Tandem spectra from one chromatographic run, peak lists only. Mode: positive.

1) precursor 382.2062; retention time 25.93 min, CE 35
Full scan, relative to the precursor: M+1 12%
strong (>30%): 364.157 167.090 293.113 137.018 220.207
medium (5-30%): 338.229 132.118 365.106 328.895 308.992 148.849 284.163 310.905 212.920 214.203 202.023 274.767 185.013 192.190 251.276 307.177 336.062 238.077 147.155 235.744 347.311 319.895 258.144

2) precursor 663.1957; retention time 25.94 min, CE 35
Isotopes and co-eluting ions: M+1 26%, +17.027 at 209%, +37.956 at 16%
strong (>30%): 645.251 487.559 525.215 529.402 202.924 216.026 459.849
medium (5-30%): 531.275 323.140 550.148 482.755 279.215 514.965 441.044 646.675

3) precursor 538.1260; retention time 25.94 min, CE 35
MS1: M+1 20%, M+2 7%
strong (>30%): 334.011 335.105 409.052 410.106
medium (5-30%): 521.247 305.988 307.145 231.013 520.177
weak (<5%): 317.126 232.088 318.202 392.151

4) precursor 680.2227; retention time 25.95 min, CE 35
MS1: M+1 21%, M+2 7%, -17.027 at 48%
strong (>30%): 472.892 663.098 306.067 254.952 365.386 366.190 473.744 307.184 364.336 299.819 519.254 663.713
medium (5-30%): 281.015 307.983 338.926 497.597 358.111 466.932 339.915 351.728 531.009 244.973 461.990 341.711 622.973 414.870 499.873 582.196

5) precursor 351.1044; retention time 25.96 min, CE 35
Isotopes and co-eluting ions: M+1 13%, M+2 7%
strong (>30%): 219.159 332.971 209.125 305.064 253.074 256.064
medium (5-30%): 176.156 289.199 307.056 188.166 189.051 317.254 285.228 175.025 166.048 309.181 179.131 292.080 124.041 308.272 342.155 323.274 321.101 195.035 152.061 201.106 109.128
weak (<5%): 315.076

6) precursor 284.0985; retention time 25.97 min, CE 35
strong (>30%): 151.970
medium (5-30%): 266.209 266.989 265.321
weak (<5%): 270.014 248.105 247.215 249.073 135.161 104.895 240.257

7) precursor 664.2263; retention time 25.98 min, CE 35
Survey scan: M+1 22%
strong (>30%): 364.847 628.229 496.489 264.973 254.923 306.982
medium (5-30%): 382.083 438.867 628.869 524.266 495.453 403.229 315.080 413.324 420.457 646.492 584.361 550.965 347.748 421.268 542.193 456.760 473.483 593.197 338.066 455.112 228.739 357.064

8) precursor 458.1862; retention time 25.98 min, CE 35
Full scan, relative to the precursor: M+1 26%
strong (>30%): 339.009 320.898 320.285
medium (5-30%): 338.343 440.309 162.941 441.049 422.520 302.914 439.697 229.140
weak (<5%): 319.253 378.922 403.819 309.091 246.973 337.158 266.138 394.720 150.962 296.004

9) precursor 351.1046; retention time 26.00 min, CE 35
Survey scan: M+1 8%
strong (>30%): 218.973 252.976 305.036 333.140 307.174 209.092 256.189 176.104
medium (5-30%): 315.204 189.172 165.990 174.957 322.981 309.242 243.195 342.208 292.961 186.988 292.051 336.923 273.964 206.961 211.204 289.297 171.150 334.055 239.792 226.985

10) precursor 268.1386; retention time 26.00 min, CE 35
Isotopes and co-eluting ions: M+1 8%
strong (>30%): 232.917 251.182 170.008 151.067 88.944 136.080 232.207 222.140 249.289
medium (5-30%): 223.932 240.142 197.048 182.114 226.186 215.053 165.042 225.169 194.144 203.982 151.918 210.188 207.116 253.101 180.037 227.128 206.113 162.063
weak (<5%): 231.039

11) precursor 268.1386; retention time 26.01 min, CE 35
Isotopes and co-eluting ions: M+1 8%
strong (>30%): 252.099 253.021
medium (5-30%): 224.150 155.033 242.124 152.920 162.860 228.890 226.125 212.875 149.081 192.170 261.206 243.033 165.185
weak (<5%): 166.938 116.055 147.127 226.957 206.061 210.220 211.179 221.899 239.272 204.985 196.064 140.016 220.124

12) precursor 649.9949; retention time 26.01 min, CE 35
strong (>30%): 631.958 279.162 630.811 337.007 503.448 534.192 377.330 487.948 513.111
medium (5-30%): 288.021 504.240 621.399 316.245 524.279 571.138 613.399 388.376 520.896 439.404

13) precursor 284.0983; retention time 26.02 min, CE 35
strong (>30%): 151.947
medium (5-30%): 266.200 265.247 267.008 247.215 248.187
weak (<5%): 270.029 95.031 240.174 249.064 231.083 239.212 109.103 135.070 133.084 177.025 255.984 149.113 104.901

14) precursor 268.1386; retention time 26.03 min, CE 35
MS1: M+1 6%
strong (>30%): 250.137 250.921 232.867
medium (5-30%): 136.087 169.969 222.136 151.027 88.947 197.163 238.098 240.127 182.133 149.899 179.999
weak (<5%): 195.836 207.958 212.213 227.029 252.022 194.976 226.277 95.053 224.158 104.885 222.946 97.011 81.076 82.971

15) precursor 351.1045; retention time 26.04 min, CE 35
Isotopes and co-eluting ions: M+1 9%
strong (>30%): 253.023 219.119 307.123 333.186 305.134 281.105
medium (5-30%): 176.009 303.132 188.146 209.151 341.658 308.252 315.360 220.142 174.972 275.741 148.152 321.148 256.112 222.176 162.983 323.327 337.397 261.229 317.249 342.300 189.032 203.023

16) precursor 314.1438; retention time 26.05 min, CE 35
strong (>30%): 296.343 297.042
medium (5-30%): 135.003 279.075
weak (<5%): 152.099 299.796 304.778 199.080 271.032 268.111

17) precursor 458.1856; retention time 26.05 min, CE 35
strong (>30%): 338.996 320.839 338.345
medium (5-30%): 440.053 440.660 319.790 163.044 422.110
weak (<5%): 144.947 259.048 405.199 379.003 326.187 302.773 370.058 403.964 297.231 210.062 231.185 420.225 344.151 153.845

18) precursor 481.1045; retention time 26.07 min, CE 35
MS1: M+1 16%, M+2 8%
strong (>30%): 352.096
medium (5-30%): 463.182
weak (<5%): 305.185

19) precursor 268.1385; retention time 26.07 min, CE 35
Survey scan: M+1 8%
strong (>30%): 232.845 249.970 88.965 151.093 135.997
medium (5-30%): 249.006 170.031 222.267 196.928 223.178 258.964 150.010 227.034 215.040 225.207 232.119 167.094 180.081 212.201
weak (<5%): 183.036 164.052 240.122 194.079 241.031 182.091 251.991 211.179 234.104

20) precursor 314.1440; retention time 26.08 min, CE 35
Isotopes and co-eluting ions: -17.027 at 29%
strong (>30%): 296.876 296.224
medium (5-30%): 134.974 278.928 286.186 152.086
weak (<5%): 260.884 271.259

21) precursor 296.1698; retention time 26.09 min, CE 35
strong (>30%): 278.277 210.038 279.307
medium (5-30%): 286.928 192.996 254.843 221.122 250.222 260.099 268.121 251.050 207.106
weak (<5%): 220.229 242.215 239.225 164.029 261.033 222.198 208.101 134.088 129.955 206.156 132.085

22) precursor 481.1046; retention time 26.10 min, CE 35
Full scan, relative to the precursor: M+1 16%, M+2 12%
strong (>30%): 352.060
medium (5-30%): 463.153
weak (<5%): 335.108 305.158

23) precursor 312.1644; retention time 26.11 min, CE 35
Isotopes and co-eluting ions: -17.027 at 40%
strong (>30%): 296.713
medium (5-30%): 134.870 151.976 286.342 279.006 134.102

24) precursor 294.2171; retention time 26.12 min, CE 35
strong (>30%): 277.218
medium (5-30%): 220.174 237.144 276.322 249.051 206.033

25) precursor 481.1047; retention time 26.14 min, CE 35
strong (>30%): 352.095
medium (5-30%): 463.118
weak (<5%): 305.114

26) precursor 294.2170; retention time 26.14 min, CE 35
strong (>30%): 277.161
medium (5-30%): 220.200 237.235 249.066 206.176
weak (<5%): 112.083

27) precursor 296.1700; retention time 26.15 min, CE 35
strong (>30%): 278.125 210.059 279.185
medium (5-30%): 221.215 250.986 249.911 238.233 260.171 207.220 132.054 254.865 286.908
weak (<5%): 121.125 208.149 193.004 222.174 121.979 259.008 219.974 140.055 239.249 242.107 206.000 265.290 134.097 236.904 233.975 268.280

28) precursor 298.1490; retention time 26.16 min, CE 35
strong (>30%): 263.066 280.187 118.902 180.035
medium (5-30%): 280.868 135.929 288.794 101.032 279.091 252.190 231.027 248.960 253.293
weak (<5%): 246.152 282.058 289.760 134.905 217.129 244.930 148.983 234.292 274.329 219.039 211.993 236.206 284.176 266.042

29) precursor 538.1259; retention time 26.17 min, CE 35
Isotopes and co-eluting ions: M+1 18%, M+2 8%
strong (>30%): 334.014 409.047
medium (5-30%): 306.024 520.187 231.074 317.098

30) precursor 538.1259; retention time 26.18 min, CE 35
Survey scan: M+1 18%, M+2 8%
strong (>30%): 411.073 336.110
medium (5-30%): 335.259 410.061 522.153 334.028 308.179 465.031 409.037
weak (<5%): 319.098 231.124 307.330 233.173 318.052 306.128

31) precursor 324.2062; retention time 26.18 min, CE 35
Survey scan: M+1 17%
strong (>30%): 268.106
weak (<5%): 212.120

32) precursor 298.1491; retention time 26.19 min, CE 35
strong (>30%): 263.104 280.107 118.977 280.886 179.948
medium (5-30%): 262.321 135.952 231.149 100.994 249.041 252.131 288.687 244.963 256.976 265.959 282.053
weak (<5%): 248.076 253.160 270.204 237.301 244.188 253.995 284.201 104.985 168.172 233.766 223.805 187.211

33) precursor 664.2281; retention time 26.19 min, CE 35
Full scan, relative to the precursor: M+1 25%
strong (>30%): 364.985 364.294 628.453 438.780 264.934 623.584 646.535
medium (5-30%): 306.918 514.815 255.035 211.035 627.645 309.245 229.228 455.091 502.060 542.081 402.791 629.414 483.178 322.760 633.358 437.197 263.843 556.903 435.837 418.192 496.695

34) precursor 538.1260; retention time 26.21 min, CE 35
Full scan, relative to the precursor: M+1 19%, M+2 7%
strong (>30%): 334.030 409.040
medium (5-30%): 306.056 520.186 231.017
weak (<5%): 317.195

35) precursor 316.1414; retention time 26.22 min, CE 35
strong (>30%): 298.319 299.086
medium (5-30%): 263.107 280.940 227.111 154.001 280.119 256.205 306.847 107.892 136.078
weak (<5%): 287.127 169.125 308.219 274.272 235.038 135.123 291.106 202.997 272.175 270.055 251.123 273.121 165.930

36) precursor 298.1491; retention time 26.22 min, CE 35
strong (>30%): 263.099 280.089 118.864
medium (5-30%): 180.087 280.917 100.966 136.032 252.084 230.953 289.248 282.204 245.244 105.039
weak (<5%): 253.132 271.122 257.050

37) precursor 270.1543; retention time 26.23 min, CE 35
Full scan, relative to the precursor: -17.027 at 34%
strong (>30%): 252.078 253.154 152.992 224.089 242.231 251.189
medium (5-30%): 154.937 162.984 229.128 261.295 226.107 128.091 255.074 210.052 140.950 150.013 158.195 235.186 137.104 141.928 192.017
weak (<5%): 222.169 197.247 227.113 234.105 225.143 253.998 96.995

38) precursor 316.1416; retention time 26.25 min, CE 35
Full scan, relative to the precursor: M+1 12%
strong (>30%): 298.135 298.833 262.939
medium (5-30%): 280.876 280.143 297.086 227.208 273.031 197.099 154.165
weak (<5%): 286.354 152.027 270.301 200.179 235.122 136.952 271.196 226.061 275.135 310.172 135.983 159.104 187.051 212.201 289.181

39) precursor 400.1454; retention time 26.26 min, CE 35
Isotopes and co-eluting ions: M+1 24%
strong (>30%): 135.971 268.110
weak (<5%): 382.283 238.061 381.234

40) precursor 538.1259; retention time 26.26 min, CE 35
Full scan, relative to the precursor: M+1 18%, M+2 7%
strong (>30%): 336.114 411.049
medium (5-30%): 410.261 335.183 522.280 334.052 308.053 409.058 319.140 465.182
weak (<5%): 231.103 233.087 305.947 393.206 306.995

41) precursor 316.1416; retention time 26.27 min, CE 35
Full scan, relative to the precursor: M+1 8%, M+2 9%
strong (>30%): 298.822 298.215 262.986 280.754
medium (5-30%): 251.277 274.977 307.350 154.098 226.954 270.004 197.173 279.824 248.180 272.065
weak (<5%): 254.193 288.197 187.000 277.701 273.181 182.197 194.183 293.225 256.247 123.143

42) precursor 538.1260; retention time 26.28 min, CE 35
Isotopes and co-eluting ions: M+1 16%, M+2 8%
strong (>30%): 334.999 410.104 334.007 409.037
medium (5-30%): 521.116 307.086 306.064 231.073 318.146
weak (<5%): 232.095 317.232

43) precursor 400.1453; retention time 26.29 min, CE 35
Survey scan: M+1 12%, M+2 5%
strong (>30%): 135.961 268.125

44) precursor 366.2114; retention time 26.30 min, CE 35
strong (>30%): 204.016 348.174 202.236 357.808 349.054 236.070 357.088
medium (5-30%): 236.999 320.103 246.089 188.043 133.049 244.824 317.836 321.245 307.121 323.091 305.891 261.083 242.911 219.169 303.364 170.142 279.234 322.183 264.079 186.880 330.198

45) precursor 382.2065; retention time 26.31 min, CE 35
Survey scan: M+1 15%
strong (>30%): 364.109 166.931 339.286 365.050 292.951 311.198 148.865
medium (5-30%): 337.370 219.965 328.949 343.711 131.157 235.063 214.090 336.191 242.268 354.415 267.274 365.667 372.690 375.683 151.086 132.078 213.091 285.108 286.207 367.007 369.762

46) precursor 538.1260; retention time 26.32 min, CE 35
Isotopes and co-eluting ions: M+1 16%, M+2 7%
strong (>30%): 335.007 334.042 410.061 409.033
medium (5-30%): 521.162 306.067 230.991 307.047 520.394
weak (<5%): 318.116 317.068 232.066

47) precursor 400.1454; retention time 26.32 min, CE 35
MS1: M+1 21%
strong (>30%): 135.954 268.078

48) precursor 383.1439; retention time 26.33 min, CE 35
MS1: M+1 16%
strong (>30%): 365.133 263.072
medium (5-30%): 347.092 221.108 203.106 245.123 217.078
weak (<5%): 348.173 227.068 145.029 329.017 299.157

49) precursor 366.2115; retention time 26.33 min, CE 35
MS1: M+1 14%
strong (>30%): 348.147 204.010 236.038 202.131
medium (5-30%): 244.960 237.064 329.946 345.252 320.148 203.070 338.990 186.177 163.952 349.226 312.159 357.121 358.216 321.049 223.101 290.120 261.105 334.021
weak (<5%): 283.917 121.925 230.139 313.120 156.191 148.142

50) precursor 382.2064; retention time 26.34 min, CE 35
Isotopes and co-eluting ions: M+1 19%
strong (>30%): 364.226 167.011 293.223 220.209 347.098 346.317 311.139 372.703 329.013
medium (5-30%): 373.317 212.870 365.055 317.024 343.882 261.027 318.306 339.187 359.113 309.960 262.323 325.182 253.072 297.254 313.061 335.994 320.162 370.378 171.065

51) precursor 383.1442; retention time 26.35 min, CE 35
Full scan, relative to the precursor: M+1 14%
strong (>30%): 365.117 263.050
medium (5-30%): 347.107 221.137 245.141 203.045 348.122 217.157
weak (<5%): 227.160 144.933 329.190 299.097

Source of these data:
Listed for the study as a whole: Petroselinum crispum, blank sample
Instrument: LTQ-FT (Thermo Fisher Scientific)
This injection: cultivar: Paramount; treatment: greenhouse grown; organism: Petroselinum crispum
Title: LC-MS analysis of parsley
Accession: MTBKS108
